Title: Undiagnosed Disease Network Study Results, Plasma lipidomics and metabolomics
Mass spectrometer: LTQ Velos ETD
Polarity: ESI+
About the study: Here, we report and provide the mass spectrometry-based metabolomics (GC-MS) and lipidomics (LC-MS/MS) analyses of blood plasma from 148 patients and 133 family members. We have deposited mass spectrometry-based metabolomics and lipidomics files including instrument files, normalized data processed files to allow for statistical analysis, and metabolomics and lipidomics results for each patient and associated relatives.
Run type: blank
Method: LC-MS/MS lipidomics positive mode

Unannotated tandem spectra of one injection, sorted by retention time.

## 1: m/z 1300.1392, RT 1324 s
1265.0392 / 1000, 1251.0573 / 208,
1267.1086 / 164, 1177.1288 / 115,
1283.0126 / 70, 1266.3529 / 63,
1263.6030 / 57, 1250.3473 / 35,
1193.1821 / 32, 1176.1984 / 27

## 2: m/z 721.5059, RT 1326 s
703.4532 / 1000, 661.4645 / 779,
704.4830 / 392, 591.4307 / 347,
663.3112 / 328, 647.3657 / 273,
621.4603 / 257, 660.7534 / 217,
633.5859 / 203, 675.3328 / 198,
694.7205 / 186, 702.3804 / 181,
693.4241 / 177, 685.3977 / 175,
531.4271 / 173, 686.5217 / 173,
477.3031 / 166, 283.3398 / 156,
607.4178 / 149, 677.5977 / 143,
589.4157 / 141, 517.5328 / 130,
549.2979 / 129, 551.3434 / 127,
635.4012 / 123, 493.4327 / 123,
533.4647 / 116, 449.3380 / 114

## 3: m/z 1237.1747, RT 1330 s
1189.1373 / 1000, 1203.2361 / 673,
1101.1008 / 348, 1205.2170 / 296,
1221.0892 / 249, 1188.4655 / 222,
1202.5472 / 220, 1115.1593 / 162,
1204.4110 / 53, 1100.1614 / 48,
1027.1284 / 38, 1114.2018 / 37,
1219.7742 / 29, 1131.1825 / 28,
1013.1118 / 28, 1206.1296 / 24,
1113.4684 / 21

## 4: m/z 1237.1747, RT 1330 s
1188.1101 / 1000, 1202.1206 / 656,
1204.0793 / 315, 1100.1086 / 269,
1220.1561 / 210, 1114.1566 / 131,
1187.1772 / 91, 1200.9912 / 60,
1202.7590 / 52, 1130.0179 / 44,
1113.3401 / 44, 1026.1230 / 42,
1218.9382 / 37, 1099.1387 / 31

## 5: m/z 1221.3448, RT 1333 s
1187.4207 / 1000, 1186.6223 / 453,
429.2159 / 280, 1185.4557 / 271,
504.0792 / 235, 355.0250 / 170,
340.9198 / 163, 431.1913 / 148,
1161.7174 / 135, 1203.7849 / 132,
430.1538 / 132, 503.1965 / 130,
1106.1339 / 121, 505.1307 / 96,
371.0981 / 92, 1171.0092 / 92,
301.1404 / 79, 356.0973 / 78,
726.1306 / 72, 370.3805 / 70,
651.2856 / 70, 357.1082 / 66,
1092.5447 / 63, 652.2548 / 62,
1066.5820 / 55, 966.1920 / 52,
447.1112 / 51, 1070.8411 / 51

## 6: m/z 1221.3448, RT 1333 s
1186.3146 / 1000, 1185.1698 / 234,
429.2525 / 233, 503.1826 / 199,
355.2108 / 186, 504.1879 / 177,
430.0848 / 156, 356.1523 / 113,
281.0606 / 104, 1161.0709 / 65,
445.2783 / 63, 1184.1094 / 59,
1133.1663 / 59, 1204.0029 / 57,
446.2396 / 43, 1132.3638 / 40,
815.3030 / 40, 341.1448 / 38,
1189.1622 / 36, 1111.6633 / 34,
652.4207 / 32, 371.2340 / 31,
267.1129 / 31, 1103.8514 / 28,
726.5085 / 27, 1170.4532 / 27,
929.4817 / 26, 889.1718 / 25

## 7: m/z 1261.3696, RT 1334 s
1174.1665 / 1000, 1100.2025 / 282,
1172.9301 / 97, 1086.0143 / 84,
1244.2592 / 74, 1099.1847 / 45,
1012.3370 / 45, 1040.2515 / 40,
743.9839 / 39, 1075.9978 / 32,
966.1164 / 32, 1050.1476 / 30,
1218.7321 / 30, 1202.6807 / 29,
1205.7938 / 27, 1224.2208 / 26,
1026.1749 / 24, 818.1426 / 24,
952.1589 / 24, 1226.5990 / 23,
817.0662 / 23, 971.7814 / 22,
554.2543 / 21, 829.8736 / 21,
1228.9707 / 21

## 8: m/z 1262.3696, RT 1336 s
1176.0548 / 1000, 1102.1776 / 762,
998.9599 / 355, 1247.2599 / 349,
1027.2869 / 310, 1221.4255 / 309,
1204.7838 / 305, 1175.2998 / 273,
536.4407 / 231, 1174.5552 / 218,
1161.1281 / 198, 997.7865 / 172,
826.2374 / 172, 1030.1816 / 161,
1079.5317 / 148, 758.0295 / 139,
618.5828 / 127, 624.1353 / 98,
879.1541 / 83, 1042.3483 / 81,
527.3852 / 78, 1068.5516 / 64,
1087.8710 / 48

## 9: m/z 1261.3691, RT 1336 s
1172.9493 / 1000, 1243.2906 / 269,
1098.9475 / 219, 1203.4307 / 161,
1053.8549 / 156, 1122.3558 / 153,
1173.6179 / 108, 965.0312 / 105,
1085.1675 / 79, 775.3928 / 75,
1097.2871 / 73, 1206.1697 / 72,
769.0848 / 72, 744.5068 / 71,
1252.6349 / 70, 1025.1307 / 65,
1176.2372 / 62, 1145.6212 / 62,
801.5051 / 61, 309.3018 / 59,
1201.9900 / 58, 902.4599 / 57,
489.2963 / 54, 609.4024 / 52,
831.1826 / 45, 999.3994 / 44,
977.2343 / 44, 861.5072 / 44

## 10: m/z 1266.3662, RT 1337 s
1178.1597 / 1000, 1159.1595 / 625,
1207.5353 / 399, 946.3755 / 366,
1249.1709 / 354, 1231.2517 / 352,
1142.7166 / 279, 1044.8434 / 268,
1205.9011 / 225, 1088.1132 / 220,
1053.4117 / 213, 1177.1857 / 189,
643.7069 / 181, 633.4613 / 179,
893.7117 / 178, 1024.6417 / 172,
1079.9646 / 167, 1206.7205 / 167,
1250.4832 / 165, 310.3849 / 158,
1143.4764 / 141, 884.9614 / 120,
1181.2162 / 111, 1215.3088 / 107,
765.2403 / 102, 920.4958 / 99,
1015.2977 / 98, 878.5515 / 94

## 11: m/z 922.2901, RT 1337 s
355.0697 / 1000, 285.0093 / 374,
341.0177 / 348, 359.0280 / 339,
281.0509 / 272, 299.0615 / 227,
266.9991 / 136, 149.0448 / 120,
223.0632 / 120, 225.0427 / 97,
429.0884 / 94, 221.0851 / 40,
415.0360 / 33, 371.1005 / 32,
268.9776 / 22

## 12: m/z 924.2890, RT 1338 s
355.0698 / 1000, 357.0681 / 517,
356.0702 / 471, 285.0088 / 428,
359.0285 / 334, 341.0172 / 329,
281.0516 / 272, 299.0617 / 241,
360.0284 / 183, 223.0637 / 176,
286.0095 / 163, 343.0170 / 153,
149.0449 / 151, 342.0193 / 146,
225.0430 / 131, 361.0251 / 129,
266.9987 / 129, 287.0077 / 108,
300.0600 / 97, 301.0574 / 86,
283.0472 / 78, 431.0873 / 75,
429.0883 / 74, 268.9982 / 61,
569.2227 / 42, 762.1750 / 42,
900.3749 / 41, 489.7095 / 41

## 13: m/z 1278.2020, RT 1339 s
1191.2789 / 1000, 1219.5869 / 349,
1101.9617 / 312, 1027.0776 / 225,
1141.3154 / 219, 1234.7515 / 217,
961.2084 / 204, 1115.4231 / 203,
1262.0958 / 199, 681.5073 / 165,
851.8013 / 161, 1261.4662 / 148,
1103.3728 / 143, 1035.9008 / 139,
995.5563 / 135, 1163.3820 / 135,
1190.1168 / 125, 1117.4355 / 121,
1029.0570 / 120, 615.5424 / 115,
568.4619 / 114, 1205.1774 / 113,
800.3652 / 104, 789.7316 / 96,
455.4200 / 95, 892.6063 / 83,
1116.3857 / 81, 994.5179 / 69

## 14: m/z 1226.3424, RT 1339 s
1226.4703 / 1000, 1225.5168 / 347

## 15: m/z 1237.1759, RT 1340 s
1189.0125 / 1000, 1131.1266 / 557,
1221.0442 / 514, 1203.1077 / 479,
1115.1995 / 219, 1101.0890 / 206,
1205.1930 / 177, 1130.2448 / 97,
1189.6279 / 72, 1220.0051 / 67,
1204.3595 / 61, 1026.9762 / 41,
1129.1354 / 39, 1221.9518 / 33,
1114.5609 / 31, 1100.1450 / 31,
1201.7654 / 26

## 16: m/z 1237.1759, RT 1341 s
1188.0222 / 1000, 1130.2308 / 616,
1220.0354 / 487, 1202.1711 / 333,
1114.0095 / 298, 1204.0928 / 277,
1100.2333 / 234, 1129.3573 / 117,
1099.2513 / 40, 1026.1500 / 29,
1218.7621 / 29, 1202.9818 / 25

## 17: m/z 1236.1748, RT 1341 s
1187.0867 / 1000, 1129.1425 / 754,
1219.1995 / 480, 1201.0979 / 436,
1113.1594 / 281, 1099.1371 / 243,
1203.2465 / 194, 1218.4338 / 146,
1219.9039 / 68, 1025.1348 / 59,
1185.9821 / 51, 1202.5107 / 39,
1011.1141 / 30, 1187.7883 / 30

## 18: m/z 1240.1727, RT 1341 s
1190.9576 / 1000, 1133.1493 / 421,
1223.0128 / 385, 1205.0485 / 319,
1103.1299 / 244, 1117.2271 / 171,
1207.1483 / 167, 1132.3722 / 128,
1221.9647 / 81, 1102.0782 / 72,
1223.9425 / 62, 1191.9229 / 44,
1131.0491 / 39, 1116.0950 / 35,
1101.0046 / 34, 1205.8994 / 28,
1115.3380 / 26, 1208.9839 / 25,
1029.0404 / 25, 1027.2247 / 20

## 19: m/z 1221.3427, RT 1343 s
1187.1038 / 1000, 1162.1337 / 416,
1204.2106 / 381, 1018.2423 / 207,
505.1495 / 189, 1206.5551 / 185,
555.4599 / 185, 1002.8316 / 176,
1180.7504 / 175, 446.1706 / 152,
831.8165 / 148, 1207.2538 / 148,
283.1262 / 147, 1061.7422 / 134,
842.0262 / 133, 1185.6174 / 131,
1189.3328 / 119, 355.2360 / 113,
1162.8096 / 108, 1170.7068 / 97,
959.9698 / 93, 429.0273 / 91,
908.7021 / 89, 1137.6094 / 88,
1059.2091 / 83, 519.9229 / 80,
993.5479 / 77, 359.0417 / 65

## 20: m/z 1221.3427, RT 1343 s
1186.1654 / 1000, 429.1271 / 580,
430.1777 / 451, 1184.6016 / 376,
355.0573 / 372, 1183.4481 / 251,
371.1718 / 248, 503.3519 / 245,
341.0052 / 235, 1108.2852 / 224,
634.3468 / 213, 281.0951 / 211,
504.2006 / 210, 1202.7081 / 198,
1025.0618 / 195, 1193.3004 / 164,
1072.3658 / 163, 1177.7344 / 157,
1117.1379 / 147, 1205.0792 / 146,
861.7028 / 138, 820.3983 / 129,
1161.0577 / 129, 446.2744 / 127,
947.1257 / 122, 1203.3207 / 118,
826.8073 / 116, 1164.7389 / 115

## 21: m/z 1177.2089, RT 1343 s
1129.1191 / 1000, 1161.1715 / 469,
1145.2329 / 312, 1041.1141 / 268,
1055.1504 / 240, 1070.9830 / 155,
1160.4469 / 146, 967.2228 / 114,
1144.5914 / 81, 1053.5140 / 59,
1040.2773 / 46, 1143.3971 / 44,
966.0858 / 41, 1054.5243 / 41,
953.0749 / 35, 1118.7196 / 34,
743.7787 / 30, 873.9629 / 25,
951.7697 / 23, 1055.8052 / 22

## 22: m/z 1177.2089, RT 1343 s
1128.1797 / 1000, 1160.0011 / 805,
1039.9946 / 302, 1054.2483 / 288,
1144.2053 / 287, 1127.4550 / 236,
1143.3906 / 114, 966.2548 / 109,
952.1427 / 102, 1070.3242 / 92,
1039.1639 / 70, 1053.0602 / 57,
1142.2111 / 53, 1069.6931 / 50,
1089.0920 / 42, 1160.9896 / 40,
696.6576 / 38, 1092.5957 / 33,
759.1111 / 29, 879.7797 / 26,
965.4896 / 26, 459.2862 / 26,
891.0338 / 25, 977.2733 / 24,
919.2720 / 21, 979.8818 / 20

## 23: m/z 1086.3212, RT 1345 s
1037.1903 / 1000, 355.0551 / 593,
429.0428 / 426, 503.0591 / 399,
1051.5026 / 166, 445.0490 / 134,
577.0851 / 119, 1035.8386 / 106,
341.0182 / 97, 371.1415 / 96,
1070.2633 / 93, 1050.8864 / 92,
281.0254 / 86, 799.1650 / 70,
299.0584 / 53, 267.0702 / 49,
1021.2576 / 46, 982.2481 / 41,
981.2961 / 34, 415.0861 / 34,
429.6864 / 31, 1068.8082 / 30,
519.2191 / 30, 325.1307 / 27,
681.2130 / 24, 1020.3868 / 23,
593.3137 / 23, 815.1962 / 23

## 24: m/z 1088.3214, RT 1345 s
1039.1427 / 1000, 355.0947 / 287,
1053.5059 / 253, 356.1331 / 238,
429.1064 / 227, 357.0733 / 190,
430.1338 / 184, 503.1170 / 149,
1037.6266 / 149, 504.1724 / 131,
505.2612 / 123, 431.1974 / 123,
281.1471 / 104, 371.2121 / 94,
577.4278 / 79, 1023.3998 / 76,
445.2615 / 63, 341.0934 / 55,
799.8795 / 45, 579.3068 / 40,
446.1451 / 38, 801.1929 / 36,
282.0629 / 36, 327.0488 / 31,
1071.0983 / 29, 267.1468 / 29,
1051.9359 / 28, 325.1985 / 28

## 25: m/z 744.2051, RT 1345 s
281.0507 / 1000, 299.0614 / 930,
341.0177 / 777, 149.0448 / 772,
359.0280 / 725, 415.0364 / 590,
221.0843 / 503, 355.0697 / 458,
225.0428 / 367, 344.9761 / 261,
285.0092 / 198, 239.0946 / 182,
147.0656 / 147, 326.9654 / 145,
167.0552 / 125, 429.0881 / 122,
207.0323 / 75, 400.9861 / 71,
475.0025 / 67, 266.9992 / 58,
460.9519 / 43, 223.0639 / 35,
655.9031 / 30, 324.9846 / 28,
209.0120 / 27, 283.0301 / 27,
342.9977 / 25

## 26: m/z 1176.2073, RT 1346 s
1127.2692 / 1000, 1141.1532 / 916,
1159.1407 / 707, 1039.1127 / 634,
1143.1169 / 456, 1053.2167 / 281,
1126.4087 / 237, 1157.8269 / 130,
965.2527 / 116, 1088.0638 / 105,
1160.0588 / 72, 1069.2100 / 67,
1086.1561 / 60, 879.7300 / 45,
817.1754 / 40, 1116.2329 / 39,
1091.3903 / 38, 905.1458 / 34,
1014.0418 / 31, 943.7054 / 29,
1000.0547 / 29, 951.0135 / 28,
902.5168 / 28, 831.1735 / 27,
954.2278 / 27, 1144.7896 / 25,
953.4457 / 24, 993.5740 / 24

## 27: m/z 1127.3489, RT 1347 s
1040.3003 / 1000, 966.1144 / 691,
1039.4265 / 587, 1110.1282 / 467,
1110.9875 / 459, 951.7133 / 325,
1068.1704 / 316, 1084.3230 / 313,
1092.5186 / 265, 1069.8229 / 240,
355.2192 / 190, 996.9487 / 176,
832.3668 / 161, 383.3802 / 154,
952.3188 / 151, 498.4282 / 147,
798.6200 / 142, 1026.6886 / 142,
1054.2766 / 140, 503.1380 / 132,
415.2486 / 130, 645.5966 / 128,
959.7466 / 122, 1072.8633 / 119,
703.5653 / 118, 638.4529 / 116,
1068.7859 / 114, 891.4771 / 113

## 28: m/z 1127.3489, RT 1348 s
1039.2194 / 1000, 965.2258 / 239,
1109.8596 / 231, 1067.2599 / 211,
831.1780 / 152, 1108.8905 / 142,
905.0883 / 100, 1083.6145 / 93,
951.3214 / 90, 1091.0873 / 72,
1041.9974 / 64, 1092.0164 / 62,
914.8907 / 61, 784.9576 / 58,
877.1836 / 51, 1068.0818 / 48,
869.8712 / 48, 883.6357 / 47,
991.7046 / 47, 817.1517 / 47,
1098.6444 / 47, 843.3187 / 46,
864.3518 / 43, 467.2477 / 42,
1038.3394 / 42, 1042.9233 / 42,
837.6290 / 42, 683.2787 / 42

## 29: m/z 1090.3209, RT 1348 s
1041.1288 / 1000, 1073.2432 / 579,
1057.2225 / 343, 1072.5195 / 262,
1055.3004 / 244, 355.1058 / 230,
1039.7366 / 182, 357.0858 / 149,
579.3018 / 145, 431.1559 / 145,
505.1957 / 140, 356.1328 / 101,
504.2326 / 94, 447.1837 / 75,
433.1095 / 69, 267.0324 / 69,
358.0648 / 69, 430.1364 / 64,
432.1203 / 61, 429.2067 / 59,
281.0510 / 56, 1056.5015 / 55,
1030.7167 / 53, 446.1618 / 50,
372.1154 / 49, 252.9573 / 49,
503.0588 / 48, 1031.6318 / 48

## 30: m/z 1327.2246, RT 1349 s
1277.3372 / 1000, 1293.1176 / 574,
1189.3379 / 479, 1221.2412 / 224,
1203.3040 / 201, 1220.1193 / 185,
1276.6277 / 182, 1174.9550 / 169,
1205.1779 / 149, 1114.8916 / 129,
1268.5930 / 114, 1101.2422 / 104,
1310.9297 / 103, 1291.7219 / 84,
1188.4900 / 72, 1309.9458 / 59,
1202.5073 / 56, 1201.1754 / 54,
960.3771 / 52, 1279.3074 / 50,
1204.3265 / 50, 1298.1740 / 46,
1086.9647 / 45, 1265.5070 / 40,
1272.5179 / 39, 1053.2153 / 38,
1131.1323 / 37, 1263.3282 / 35
